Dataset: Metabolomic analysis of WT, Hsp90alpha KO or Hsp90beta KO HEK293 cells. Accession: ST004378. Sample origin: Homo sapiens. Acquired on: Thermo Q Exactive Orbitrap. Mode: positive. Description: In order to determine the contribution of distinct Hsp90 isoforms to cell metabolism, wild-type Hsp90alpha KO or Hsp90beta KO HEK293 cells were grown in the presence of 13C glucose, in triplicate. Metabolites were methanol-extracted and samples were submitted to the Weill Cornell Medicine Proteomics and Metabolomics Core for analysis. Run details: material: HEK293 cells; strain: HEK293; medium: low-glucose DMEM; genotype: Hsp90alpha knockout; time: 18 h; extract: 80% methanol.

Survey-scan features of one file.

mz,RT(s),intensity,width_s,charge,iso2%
360.062,599,5.4e4,5,-,-
333.086,599,5.1e4,17,-,-
99.055,599,4.8e4,20,-,-
127.050,599,3.5e4,10,-,-
365.104,600,2.9e5,8,-,-
304.161,600,1.4e5,12,-,-
404.020,600,8.8e4,6,-,-
453.080,600,8.5e4,5,-,-
107.070,600,8.1e4,16,-,-
382.008,600,7.9e4,6,-,-
139.050,600,7.8e4,18,-,-
115.095,600,6.8e4,18,-,-
594.116,600,5.8e4,8,-,-
606.105,600,5.1e4,5,-,-
136.112,600,5.0e4,13,-,-
164.143,600,4.8e4,7,-,-
211.012,600,4.8e4,8,-,-
382.037,601,3.2e5,7,-,-
344.061,601,1.4e5,6,-,-
447.121,601,1.2e5,8,-,-
151.053,601,1.0e5,10,-,-
219.046,601,1.0e5,7,-,-
420.015,601,1.0e5,6,-,-
189.030,601,9.2e4,8,-,-
195.088,601,7.7e4,14,-,-
182.031,601,5.7e4,11,-,-
491.057,601,5.6e4,6,-,-
471.071,601,5.1e4,5,-,-
167.081,601,4.8e4,12,-,-
230.121,601,4.3e4,14,-,-
193.064,601,4.3e4,8,-,-
384.034,601,4.3e4,6,-,-
134.071,601,4.2e4,12,-,-
168.065,601,4.1e4,12,-,-
126.091,601,4.1e4,16,-,-
159.157,601,3.9e4,7,-,-
469.075,602,3.5e5,7,-,-
360.055,602,2.6e5,7,-,-
594.090,602,2.2e5,6,-,-
507.053,602,1.8e5,6,-,-
111.026,602,1.3e5,11,-,-
741.085,602,1.0e5,6,-,-
244.165,602,6.8e4,12,-,-
578.095,602,6.4e4,5,-,-
146.165,602,6.2e4,11,-,-
126.074,602,5.6e4,10,-,-
111.024,602,5.6e4,12,-,-
172.152,602,4.7e4,14,-,-
452.142,602,4.7e4,10,-,-
272.171,602,3.7e4,11,-,-
757.081,604,2.1e5,7,-,-
166.097,604,1.5e5,21,-,-
697.148,604,1.2e5,6,-,-
118.122,604,6.3e4,8,-,-
202.122,604,6.1e4,11,-,-
524.049,604,5.4e4,8,-,-
275.134,604,4.5e4,6,-,-
278.145,604,4.1e4,5,-,-
735.099,605,3.4e5,8,1,-
103.086,605,2.0e5,17,-,-
506.125,605,1.4e5,7,-,-
302.145,605,1.2e5,6,-,-
130.122,605,9.0e4,23,-,-
544.101,605,8.9e4,6,-,-
142.122,605,8.1e4,17,-,-
525.043,605,7.4e4,6,-,-
419.087,605,7.4e4,6,-,-
172.097,605,7.3e4,11,-,-
156.113,605,6.7e4,5,-,-
190.107,605,6.7e4,11,-,-
631.139,605,6.4e4,5,-,-
256.096,605,6.4e4,6,-,-
531.120,605,6.4e4,5,-,-
158.096,605,3.8e4,14,-,-
143.045,606,2.5e5,8,-,-
115.087,606,2.1e5,29,-,-
860.114,606,1.9e5,6,-,-
620.122,606,1.4e5,6,-,-
219.097,606,1.4e5,6,-,-
324.149,606,8.7e4,6,-,-
117.066,607,3.2e5,11,-,-
218.102,607,3.0e5,6,-,-
204.086,607,2.9e5,7,-,-
495.109,607,2.9e5,8,-,-
222.107,607,2.2e5,7,-,-
240.117,607,1.9e5,5,-,-
207.096,607,1.7e5,7,-,-
186.107,607,1.5e5,8,-,-
195.097,607,1.5e5,7,-,-
180.086,607,1.4e5,8,-,-
117.519,607,9.4e4,5,-,-
114.055,607,9.3e4,7,-,-
246.097,607,9.1e4,8,-,-
162.076,607,8.9e4,5,-,-
192.086,608,2.1e5,6,-,-
164.784,608,1.7e5,5,-,-
147.051,608,1.6e5,5,-,-
308.091,608,1.5e5,23,-,-
246.022,608,1.2e5,11,-,-
100.920,608,6.9e4,7,-,-
518.091,610,3.4e5,7,-,-
751.095,610,3.3e5,7,-,-
289.141,610,2.3e5,21,-,-
108.011,610,2.2e5,8,-,-
789.071,610,2.2e5,6,-,-
147.036,610,1.7e5,5,-,-
200.608,610,1.7e5,9,-,-
134.273,610,1.5e5,6,-,-
130.070,610,1.1e5,7,-,-
779.085,610,7.6e4,8,-,-
781.083,611,4.0e5,11,-,-
287.135,611,2.8e5,24,-,-
127.019,611,2.8e5,14,-,-
173.883,611,2.7e5,11,-,-
261.138,611,2.0e5,7,-,-
147.125,611,1.2e5,6,-,-
723.051,611,7.0e4,19,-,-
130.041,612,3.2e5,16,-,-
142.238,612,2.8e5,11,-,-
152.164,612,2.6e5,11,-,-
147.112,612,2.5e5,15,-,-
112.427,612,2.1e5,12,-,-
85.052,612,1.8e5,4,-,-
265.265,612,1.5e5,8,-,-
147.048,612,1.1e5,12,-,-
147.090,613,4.1e5,16,-,-
130.039,613,3.1e5,13,-,-
147.029,613,3.0e5,15,-,-
190.118,613,1.8e5,11,-,-
145.044,613,1.6e5,9,-,-
168.900,613,1.4e5,14,-,-
79.227,613,9.1e4,8,-,-
289.041,613,8.6e4,6,-,-
93.323,613,7.6e4,8,-,-
84.559,613,7.2e4,11,-,-
86.763,613,5.0e4,8,-,-
554.056,614,4.1e5,14,-,-
285.046,614,3.8e5,21,-,-
772.148,614,3.7e5,14,-,-
395.047,614,3.0e5,6,-,-
660.062,614,2.6e5,13,-,-
658.064,614,2.3e5,5,-,-
450.047,614,2.0e5,15,-,-
662.059,614,1.9e5,5,-,-
255.117,614,1.9e5,6,-,-
253.648,614,1.8e5,13,-,-
129.223,614,1.4e5,13,-,-
874.072,614,1.1e5,16,-,-
152.093,614,9.5e4,9,-,-
609.053,614,8.3e4,15,-,-
234.005,614,7.9e4,11,-,-
95.881,614,7.5e4,9,-,-
103.799,615,3.7e5,14,-,-
393.050,615,3.6e5,19,-,-
497.058,615,3.3e5,15,-,-
272.090,615,3.2e5,13,-,-
442.059,615,3.2e5,15,-,-
79.228,615,2.6e5,13,-,-
605.060,615,2.2e5,15,-,-
79.006,615,2.1e5,8,-,-
897.162,615,2.0e5,16,-,-
556.053,615,2.0e5,9,-,-
216.131,615,2.0e5,9,-,-
607.057,615,2.0e5,12,-,-
495.062,615,1.9e5,7,-,-
875.070,615,1.8e5,14,-,-
465.098,615,1.7e5,11,-,-
106.515,615,9.1e4,9,-,-
79.672,615,9.1e4,11,-,-
79.449,615,9.0e4,19,-,-
225.244,615,8.3e4,6,-,-
78.784,615,5.9e4,15,-,-
555.056,617,3.2e5,5,-,-
551.061,617,3.0e5,8,-,-
283.049,617,2.5e5,19,-,-
86.060,617,2.4e5,26,-,-
75.031,617,2.0e5,7,-,-
590.112,617,1.8e5,16,-,-
344.040,617,1.7e5,11,-,-
79.450,617,1.7e5,19,-,-
186.360,617,1.6e5,11,-,-
397.105,617,9.2e4,16,-,-
232.043,617,8.7e4,14,-,-
102.352,617,8.6e4,9,-,-
151.089,618,3.3e5,19,-,-
198.010,618,2.5e5,26,-,-
543.175,618,1.9e5,6,-,-
550.061,618,1.8e5,16,-,-
146.833,618,1.5e5,19,-,-
544.101,618,1.5e5,8,-,-
84.764,618,7.4e4,9,-,-
795.057,618,7.4e4,13,-,-
603.062,618,6.6e4,13,-,-
391.053,619,2.9e5,21,-,-
150.084,619,2.6e5,19,-,-
101.060,619,2.5e5,18,-,-
181.037,619,2.3e5,16,-,-
794.130,619,1.7e5,6,-,-
873.075,619,1.6e5,13,-,-
90.056,619,1.4e5,16,-,-
224.360,619,1.4e5,9,-,-
86.764,619,8.3e4,9,-,-
315.507,619,6.4e4,11,-,-
400.028,619,6.4e4,9,-,-
718.057,620,2.1e5,19,-,-
389.056,620,1.5e5,15,-,-
102.074,620,1.3e5,16,-,-
172.073,620,1.2e5,20,-,-
147.322,620,1.2e5,8,-,-
287.043,621,2.5e5,20,-,-
658.065,621,1.9e5,5,-,-
79.006,621,1.5e5,6,-,-
503.049,621,1.5e5,6,-,-
290.134,621,1.3e5,14,-,-
156.984,621,9.4e4,14,-,-
197.165,621,8.5e4,17,-,-
553.058,622,3.7e5,19,-,-
501.051,622,2.2e5,16,-,-
135.067,622,2.0e5,5,-,-
152.049,622,1.3e5,12,-,-
93.560,622,1.2e5,15,-,-
384.125,622,1.1e5,9,-,-
130.089,622,9.5e4,11,-,-
274.092,624,2.3e5,9,-,-
162.076,624,1.7e5,35,-,-
292.102,624,1.2e5,8,-,-
114.478,624,1.0e5,4,-,-
130.012,624,9.3e4,7,-,-
115.123,624,4.1e4,5,-,-
310.112,625,2.8e5,13,-,-
420.014,625,2.4e5,8,-,-
273.018,625,1.3e5,9,-,-
394.072,625,1.0e5,7,-,-
413.997,625,1.0e5,9,-,-
173.083,625,9.8e4,9,-,-
107.070,625,9.1e4,14,-,-
261.138,625,8.8e4,12,-,-
178.071,626,3.7e5,22,-,-
170.050,626,2.2e5,6,-,-
189.030,626,1.9e5,8,-,-
87.044,626,1.8e5,19,-,-
316.982,626,1.2e5,8,-,-
295.000,626,1.2e5,7,-,-
330.009,626,1.1e5,9,-,-
545.030,626,9.3e4,11,-,-
490.705,626,5.7e4,7,-,-
102.663,626,4.2e4,6,-,-
106.050,627,3.7e5,5,-,-
333.086,627,3.2e5,14,-,-
72.081,627,2.4e5,8,-,-
144.982,627,2.0e5,36,-,-
180.086,627,1.8e5,32,-,-
211.012,627,1.6e5,8,-,-
294.118,627,1.3e5,15,-,-
333.176,627,1.3e5,14,-,-
115.095,627,1.2e5,15,-,-
140.002,627,1.1e5,5,-,-
200.007,627,1.0e5,14,-,-
150.000,627,9.8e4,7,-,-
712.944,627,9.6e4,6,-,-
124.076,627,9.3e4,9,-,-
192.086,627,6.7e4,14,-,-
172.096,627,4.8e4,13,-,-
136.112,627,4.4e4,8,-,-
228.044,627,3.4e4,6,-,-
310.120,628,2.4e5,8,-,-
304.100,628,2.4e5,13,-,-
300.138,628,2.2e5,12,-,-
365.105,628,1.9e5,14,-,-
246.022,628,1.6e5,15,-,-
171.055,628,1.5e5,12,-,-
185.032,628,1.5e5,8,-,-
151.071,628,1.4e5,7,-,-
218.102,628,1.3e5,24,-,-
151.047,628,1.0e5,9,-,-
230.044,628,1.0e5,9,-,-
402.093,628,8.4e4,15,-,-
152.031,628,4.9e4,7,-,-
203.049,628,4.1e4,5,-,-
279.128,630,2.5e5,27,-,-
273.108,630,2.1e5,23,-,-
191.040,630,1.7e5,9,-,-
963.277,630,1.6e5,11,-,-
148.060,630,1.5e5,25,-,-
258.075,630,1.4e5,12,-,-
195.088,630,1.1e5,21,-,-
206.077,630,1.0e5,24,-,-
157.049,630,9.2e4,5,-,-
325.127,630,8.3e4,6,-,-
396.241,630,7.8e4,5,-,-
118.122,630,7.4e4,31,-,-
391.193,630,7.4e4,13,-,-
145.097,630,7.1e4,20,-,-
572.195,630,4.6e4,7,-,-
229.227,630,4.4e4,12,-,-
656.068,630,4.3e4,7,-,-
204.134,630,4.3e4,7,-,-
208.013,630,2.8e4,7,-,-
110.071,631,3.8e5,25,-,-
136.071,631,3.6e5,12,-,-
116.034,631,2.2e5,12,-,-
100.076,631,1.9e5,34,-,-
914.144,631,1.7e5,11,-,-
479.245,631,1.5e5,13,-,-
317.054,631,1.4e5,6,-,-
177.024,631,1.2e5,8,-,-
936.125,631,1.2e5,9,-,-
210.089,631,1.1e5,12,-,-
233.066,631,1.1e5,9,-,-
286.601,631,8.6e4,13,-,-
833.092,631,7.5e4,4,-,-
225.053,631,7.5e4,14,-,-
202.122,631,7.4e4,13,-,-
92.075,631,7.2e4,8,-,-
265.085,631,4.1e4,9,-,-
554.184,631,3.5e4,11,-,-
182.032,631,3.0e4,9,-,-
87.055,632,3.2e5,13,-,-
213.098,632,2.4e5,23,-,-
77.036,632,1.6e5,11,-,-
246.156,632,1.4e5,11,-,-
74.023,632,1.3e5,8,-,-
134.058,632,1.1e5,11,-,-
156.070,632,1.0e5,19,-,-
288.119,632,1.0e5,7,-,-
368.156,632,9.7e4,8,-,-
109.084,632,8.2e4,21,-,-
246.079,632,8.2e4,15,-,-
130.067,632,5.7e4,12,-,-
801.123,632,3.8e4,7,-,-
130.061,633,3.2e5,12,-,-
672.142,633,2.0e5,17,-,-
157.074,633,2.0e5,23,-,-
335.070,633,1.9e5,12,-,-
542.068,633,1.6e5,9,-,-
147.124,633,1.0e5,12,-,-
170.092,633,8.4e4,23,-,-
157.061,633,8.3e4,13,-,-
683.089,633,8.1e4,14,-,-
740.121,633,7.8e4,11,-,-
117.102,633,6.1e4,21,-,-
228.232,633,3.8e4,11,-,-
349.117,634,4.2e5,27,-,-
811.112,634,2.9e5,13,1,24
363.187,634,2.1e5,12,-,-
272.171,634,2.1e5,18,-,-
333.564,634,1.8e5,9,2,-
214.091,634,1.8e5,27,-,-
272.143,634,1.7e5,19,-,-
260.089,634,8.5e4,13,-,-
154.097,634,8.3e4,18,-,-
99.055,634,8.2e4,30,-,-
739.117,634,6.7e4,7,-,-
127.050,634,6.5e4,8,-,-
675.106,636,2.5e5,12,1,-
737.614,636,1.9e5,13,2,-
76.042,636,1.7e5,12,-,-
833.165,636,1.5e5,12,-,-
266.123,636,1.4e5,18,-,-
163.071,636,1.3e5,13,-,-
239.139,636,1.2e5,24,-,-
116.107,636,1.1e5,36,-,-
146.980,636,1.1e5,38,-,-
182.081,636,1.0e5,7,-,-
76.043,636,7.1e4,7,-,-
100.112,636,6.3e4,27,-,-
186.107,637,2.5e5,33,-,-
222.055,637,2.5e5,40,-,-
144.065,637,1.2e5,26,-,-
677.615,637,9.9e4,8,-,-
220.118,637,8.8e4,8,-,-
359.156,637,7.7e4,7,-,-
173.092,637,6.7e4,20,-,-
138.091,637,3.6e4,14,-,-
745.597,637,2.8e4,9,-,-
73.788,638,2.5e5,14,-,-
200.068,638,1.3e5,11,-,-
73.901,638,1.2e5,12,-,-
136.076,638,1.1e5,23,-,-
791.133,638,1.1e5,11,1,-
469.213,638,1.0e5,8,-,-
230.140,638,9.6e4,19,-,-
172.072,638,9.5e4,8,-,-
748.604,638,9.5e4,12,2,-
136.089,638,9.3e4,13,-,-
166.053,638,9.0e4,19,-,-
198.052,638,8.1e4,8,-,-
181.081,638,7.3e4,18,-,-
193.143,638,6.9e4,19,-,-
358.164,638,6.5e4,14,-,-
171.095,638,5.6e4,7,-,-
260.114,638,5.6e4,28,-,-
151.087,638,4.4e4,11,-,-
74.347,638,4.3e4,9,-,-
74.012,638,3.5e4,8,-,-
150.076,639,3.0e5,12,-,-
194.084,639,1.6e5,23,-,-
315.134,639,1.6e5,13,-,-
674.149,639,1.6e5,13,-,-
309.114,639,1.1e5,12,-,-
